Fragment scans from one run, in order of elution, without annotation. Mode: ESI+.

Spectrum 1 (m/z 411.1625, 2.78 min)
76.9060 3
77.0071 2
180.4465 3
293.5391 3
411.1623 100

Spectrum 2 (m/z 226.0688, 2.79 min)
84.9607 3
86.0613 6
90.9771 32
128.9527 6
146.9622 2
158.0811 100
159.0872 8
163.9402 14
181.9508 10
186.9589 3
226.0707 3

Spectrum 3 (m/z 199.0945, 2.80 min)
88.9698 12
97.0297 4
100.0763 20
101.0607 7
106.9935 11
107.0507 12
107.9521 11
114.9731 9
125.0027 28
125.9611 16
128.9509 100
130.0878 5
131.9760 13
135.9456 31
146.9612 85
148.9771 32
149.9864 9
150.9772 13
153.0911 15
153.9559 30
155.9766 11
158.0050 14
158.9613 41
176.0160 8
176.9744 18
177.9586 10
177.9814 4
199.0974 18

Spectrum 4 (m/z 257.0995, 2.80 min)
84.9607 91
85.0456 41
87.0453 93
89.0608 56
89.0710 42
95.0868 45
121.0199 45
139.0768 53
155.0721 74
182.9784 52
217.9927 54
236.0030 87
239.1300 100

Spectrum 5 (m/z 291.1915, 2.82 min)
86.0614 3
87.0455 58
101.0601 39
102.9158 2
130.0876 3
144.0855 2
172.0968 100
173.1011 5
186.1152 72
187.1186 8
250.9748 7
251.9757 3
269.0589 8

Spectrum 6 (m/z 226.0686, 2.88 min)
86.0615 6
90.9772 33
128.9520 3
158.0812 100
158.9657 2
159.0846 11
162.0085 2
163.9404 13
181.9509 11
186.9575 3
226.0709 3

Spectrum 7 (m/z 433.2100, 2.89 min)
83.0505 7
101.0607 2
111.0456 14
127.0772 5
129.0548 5
155.0702 100
156.0759 9
173.0810 22
217.1072 18
345.1597 3
389.1806 9
390.1896 3
433.2069 36

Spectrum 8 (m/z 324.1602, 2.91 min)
89.0739 2
133.8457 2
158.0833 3
173.0827 2
200.2373 3
215.0895 3
215.2284 2
217.1075 13
245.0989 4
254.0859 2
288.1421 3
288.9684 2
298.0737 5
306.1171 6
306.1483 100
307.1530 30

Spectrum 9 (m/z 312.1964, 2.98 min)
84.9611 3
86.0622 3
87.0452 5
103.0769 14
122.9954 4
124.0871 32
133.0873 3
134.0986 3
142.0071 15
189.9728 22
192.9135 13
204.0437 100
205.0495 5
211.1003 4
220.9085 5
248.9043 20
254.2045 3
258.0500 3
266.9150 16
267.0048 3
294.1903 17
297.1938 5
312.1956 44

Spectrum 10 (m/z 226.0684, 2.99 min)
84.9607 3
86.0614 7
90.9771 38
128.9523 5
146.9621 4
158.0812 100
158.9654 2
159.0864 8
163.9402 14
181.9507 11
186.9582 4
226.0713 3

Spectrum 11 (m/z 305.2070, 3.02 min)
87.0454 7
90.9781 10
101.0612 60
186.1124 100
187.1159 16
200.1299 3
253.8841 3

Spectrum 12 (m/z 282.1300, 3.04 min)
84.9610 4
87.0454 15
89.0611 17
95.0867 5
97.1021 5
101.0612 49
133.0871 5
135.1183 6
172.0993 4
186.1152 100
187.1180 6
200.1307 7
208.0947 4
231.9019 4
239.1522 5
261.0453 5

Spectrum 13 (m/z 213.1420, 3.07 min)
84.9610 4
85.0295 2
88.0772 5
99.0455 1
102.9714 1
107.0506 2
107.0872 1
108.0821 1
111.0454 3
113.0179 1
129.0479 21
131.0291 6
133.1028 5
145.0428 28
146.0459 1
147.0235 2
148.9781 3
149.9422 4
151.1129 2
155.0724 3
167.1083 1
176.9395 3
179.1026 4
194.9509 1
195.1342 19
196.1357 2
197.1107 8
213.1417 100

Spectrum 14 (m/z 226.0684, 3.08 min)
84.9607 3
86.0617 6
90.9781 33
117.9812 2
128.9524 3
146.9630 2
158.0834 100
159.0866 7
162.0090 3
163.9402 12
181.9534 10
186.9581 3

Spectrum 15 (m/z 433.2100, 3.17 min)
83.0506 5
111.0457 13
127.0768 4
129.0565 4
155.0702 100
156.0759 10
173.0810 18
217.1071 17
218.1137 3
261.1382 3
389.1816 8
433.2066 41

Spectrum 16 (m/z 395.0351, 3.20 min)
86.0976 3
156.0128 2
311.0842 6
349.0310 3
352.0199 3
355.0501 8
367.0379 46
368.0480 9
369.0227 3
370.0317 10
385.0486 100
386.0511 19
387.0553 4

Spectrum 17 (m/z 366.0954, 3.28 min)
86.0613 5
90.9780 24
176.9610 4
179.0105 5
205.8221 4
220.9360 7
309.2743 5
366.0945 100

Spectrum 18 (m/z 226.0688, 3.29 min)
84.9610 5
86.0614 7
90.9771 37
128.9524 5
146.9627 2
158.0812 100
159.0844 9
161.9719 2
162.0088 4
163.9425 10
181.9530 8
186.9590 6
226.0704 2

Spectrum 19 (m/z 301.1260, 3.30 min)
87.0450 4
110.9045 3
170.1587 4
182.8891 3
194.9436 17
212.9535 7
217.1520 4
301.1255 100

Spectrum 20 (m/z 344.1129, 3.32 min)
87.0454 6
298.0740 3
316.0814 100
317.0842 23

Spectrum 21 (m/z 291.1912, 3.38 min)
87.0446 71
101.0612 45
172.0966 100
173.1021 17
186.1124 98
191.0382 6
207.9831 5
217.0563 5
235.0667 28
250.9747 6
269.0593 7

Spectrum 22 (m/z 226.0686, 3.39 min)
84.9608 4
86.0615 7
90.9772 38
107.0504 2
128.9524 3
146.9628 3
158.0812 100
158.9655 3
159.0849 10
161.9707 3
163.9404 10
181.9534 8
186.9586 3
226.0706 3

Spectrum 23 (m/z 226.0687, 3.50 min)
84.9609 3
86.0613 6
90.9772 48
109.1025 2
128.9521 3
146.9621 3
158.0812 100
158.9662 5
159.0844 9
163.9403 11
181.9533 8
186.9587 2
226.0703 2

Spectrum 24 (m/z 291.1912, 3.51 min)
86.0612 5
87.0455 69
90.9780 6
101.0612 41
102.0643 4
172.0968 100
173.1026 16
186.1126 74
187.1168 6
199.8564 4
235.0640 5
246.1365 5
247.0891 6
269.0596 7

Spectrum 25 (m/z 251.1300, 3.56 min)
84.9611 5
86.0615 6
87.0454 9
89.0610 19
103.0768 10
104.1086 6
163.8399 5
173.0836 18
208.9861 11
217.1096 19
234.1241 7
251.1295 100

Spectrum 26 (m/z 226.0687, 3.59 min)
83.0865 2
84.9608 5
85.0297 3
86.0611 5
90.9771 45
95.0865 3
107.0506 3
128.9520 3
135.1181 2
146.9630 3
158.0812 100
159.0844 14
161.9710 3
162.0089 3
163.0038 2
163.9424 13
181.1252 6
181.9514 10
186.9583 6
226.0720 2

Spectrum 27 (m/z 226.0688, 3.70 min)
83.0870 5
84.9610 3
86.0617 7
90.9783 46
95.0868 3
117.9810 3
128.9522 3
146.9633 5
158.0837 100
158.9661 4
159.0849 9
161.9720 2
162.0091 2
163.9428 10
181.1250 2
181.9538 11
226.0717 2

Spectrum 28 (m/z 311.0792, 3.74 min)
84.9609 5
92.0506 5
108.0448 27
115.1430 3
127.0527 3
152.0748 3
156.0113 51
156.0766 66
157.0157 4
157.0810 3
192.9124 5
220.9078 3
236.0377 3
240.1066 3
245.1072 15
248.9048 12
266.8894 3
266.9152 12
311.0804 100

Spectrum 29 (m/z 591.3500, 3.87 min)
91.0556 9
105.0708 3
117.0707 4
131.0392 2
211.8211 2
233.1365 15
278.1900 100
279.1935 23
460.9994 3

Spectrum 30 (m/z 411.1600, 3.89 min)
171.0091 2
188.0933 2
301.1446 3
411.1622 100

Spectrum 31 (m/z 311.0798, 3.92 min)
84.9608 6
87.0451 5
92.0505 6
108.0458 22
118.9233 3
156.0113 43
156.0765 57
174.9025 3
183.8386 3
187.1793 3
192.9136 15
210.9233 6
218.0245 6
220.9095 4
238.9184 7
245.0844 3
245.1079 16
248.9045 15
266.9115 33
284.0959 5
311.0805 100

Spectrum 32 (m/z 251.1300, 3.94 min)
86.0613 47
87.0451 59
89.0607 52
95.9144 30
97.0142 33
101.0613 34
103.0766 61
129.0561 34
155.0723 42
173.0826 67
205.1228 52
208.9871 42
217.1082 100

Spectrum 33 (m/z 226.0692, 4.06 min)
81.0712 6
83.0868 6
84.9610 6
86.0613 8
90.9772 52
93.0710 3
95.0869 6
97.0295 2
97.0663 6
107.0869 6
109.1025 3
111.0816 3
121.1025 6
128.9520 3
133.1026 3
158.0812 100
158.9655 5
159.0848 10
161.9721 6
162.0095 6
163.0038 2
163.9401 12
181.1240 6
181.9532 8
186.9578 3
191.1453 2
209.1534 13
226.0715 3

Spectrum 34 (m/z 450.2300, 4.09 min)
90.9782 4
111.0454 12
155.0703 100
156.0751 6
173.0808 23
217.1069 23
252.7736 3
389.1872 13
426.8050 3
433.2071 93
434.2106 29

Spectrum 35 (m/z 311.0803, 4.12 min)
84.9611 8
87.0452 12
91.0562 6
108.0453 15
156.0134 53
156.0770 65
192.9128 12
210.9236 9
238.9180 13
245.1053 9
248.9004 52
266.8902 7
266.9108 43
284.0949 7
311.0813 100

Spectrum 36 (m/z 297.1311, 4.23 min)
84.9611 4
87.0452 4
89.0609 12
95.0867 6
103.0764 7
135.1185 3
137.0936 3
147.1033 3
187.0623 4
204.9344 4
222.9460 3
225.1151 4
232.9308 20
250.9412 16
279.2354 4
297.1303 100

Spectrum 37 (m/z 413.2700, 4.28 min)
87.0451 8
102.9178 5
104.0519 5
188.0936 7
218.2034 5
301.1466 22
413.2663 100

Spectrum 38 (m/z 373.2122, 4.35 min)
75.1010 4
87.0452 4
90.9781 17
106.0445 3
232.2883 3
268.0966 100
269.1011 22
286.0784 7
286.1124 67
287.1151 9
300.1283 15
323.8792 3

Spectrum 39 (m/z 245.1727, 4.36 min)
81.0711 6
83.0871 3
86.0616 3
87.0457 100
90.9778 5
95.0868 4
101.0614 55
107.0868 4
111.0453 3
113.8930 3
114.0931 66
115.0672 3
115.0959 3
124.0890 27
155.0726 11
158.1199 12
163.1509 16
165.1290 3
172.0996 58
173.1338 4
183.1392 9
186.1156 46
187.1150 6
200.1309 3

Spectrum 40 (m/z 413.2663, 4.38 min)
87.0453 6
188.0938 7
189.0182 8
255.2149 6
301.1462 20
360.0946 5
413.2646 100

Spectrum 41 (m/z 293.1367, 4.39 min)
87.0446 27
90.9771 29
110.9055 5
113.0613 33
114.0646 4
115.1497 4
158.9653 6
172.0988 17
252.9774 4
254.1033 5
293.1407 100

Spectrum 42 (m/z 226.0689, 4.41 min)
81.0710 2
83.0870 7
84.9610 3
86.0615 7
90.9772 53
93.0712 4
95.0870 6
107.0868 3
121.1023 2
128.9524 5
146.9628 5
158.0812 100
158.9659 3
159.0848 11
161.9716 6
162.0092 5
163.0038 2
163.1492 5
163.9404 13
179.1456 7
179.9567 2
181.1240 2
181.9515 10
186.9581 3
209.1569 6

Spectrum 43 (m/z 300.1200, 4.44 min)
81.0709 2
87.0452 3
88.0767 2
89.0610 2
109.1022 2
212.1092 3
240.2319 11
268.0966 100
269.0998 25
286.0783 3
286.1072 50
287.1156 10

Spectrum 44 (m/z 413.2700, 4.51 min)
87.0452 10
97.9917 5
132.0635 6
301.1440 19
410.9131 7
413.2646 100

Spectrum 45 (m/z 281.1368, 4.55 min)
81.0711 8
84.9610 10
87.0447 34
89.0610 6
95.0870 5
101.0613 20
105.0711 5
107.0872 6
109.1024 5
158.0822 7
172.0994 61
186.1124 33
200.1313 7
219.0794 10
234.9637 7
235.1372 7
240.0879 18
281.1359 100

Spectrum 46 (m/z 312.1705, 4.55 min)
81.0708 6
84.9609 10
87.0458 6
89.0607 7
103.0767 13
189.8606 6
192.9133 28
210.9244 23
220.9070 10
245.1168 7
248.9015 42
266.0841 21
266.9109 49
267.0868 13
267.1122 100
268.1205 23
284.0946 12
289.2156 6
295.1947 7
297.1942 7
308.9037 8

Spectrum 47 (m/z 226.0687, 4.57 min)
81.0712 5
83.0869 7
84.9611 5
86.0613 3
90.9772 57
91.0555 3
93.0712 3
95.0868 5
107.0871 5
109.1025 4
117.9811 3
128.9520 4
146.9619 4
158.0812 100
158.9660 3
159.0866 6
161.9720 6
162.0100 6
163.1499 3
163.9406 10
163.9665 3
181.1248 6
181.9508 8
186.9591 5
209.1556 4

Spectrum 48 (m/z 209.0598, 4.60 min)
81.0709 3
83.0869 2
84.9603 52
85.0659 3
87.0452 4
89.0609 4
93.0714 7
95.0862 15
102.9718 9
103.0765 4
107.0866 6
109.1027 9
117.9597 2
120.9820 3
121.1027 2
123.1181 3
125.9877 3
143.9988 18
146.0313 2
149.0619 12
151.0406 4
165.1665 2
192.0885 2
192.1048 8
203.9405 2
209.0597 100

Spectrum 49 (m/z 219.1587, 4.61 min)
85.0658 3
86.0614 11
87.0446 75
88.0488 5
90.9772 100
101.0611 11
116.8843 3
141.0056 3
158.0834 53
159.0848 21
160.0872 3
161.0616 4
162.8931 3
172.0983 4
173.1010 4
178.1556 3
179.1084 3

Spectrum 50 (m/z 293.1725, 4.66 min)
87.0446 100
90.9780 100
113.0612 68
155.0723 16
158.9532 15
158.9654 33
172.0994 88
186.1161 25
247.1707 26
249.1479 25
254.1037 20
263.9901 14
272.0963 16

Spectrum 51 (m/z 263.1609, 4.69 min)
158.0827 23
173.0825 23
263.1636 100

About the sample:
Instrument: Q-Exactive
Study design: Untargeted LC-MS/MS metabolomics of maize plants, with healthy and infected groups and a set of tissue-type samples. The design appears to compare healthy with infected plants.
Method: Q-Exactive LC-MS/MS
Run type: pooled QC
Study: 3D-Maize I
Keywords: Maize, Metabolomics, LC-MS/MS
Repository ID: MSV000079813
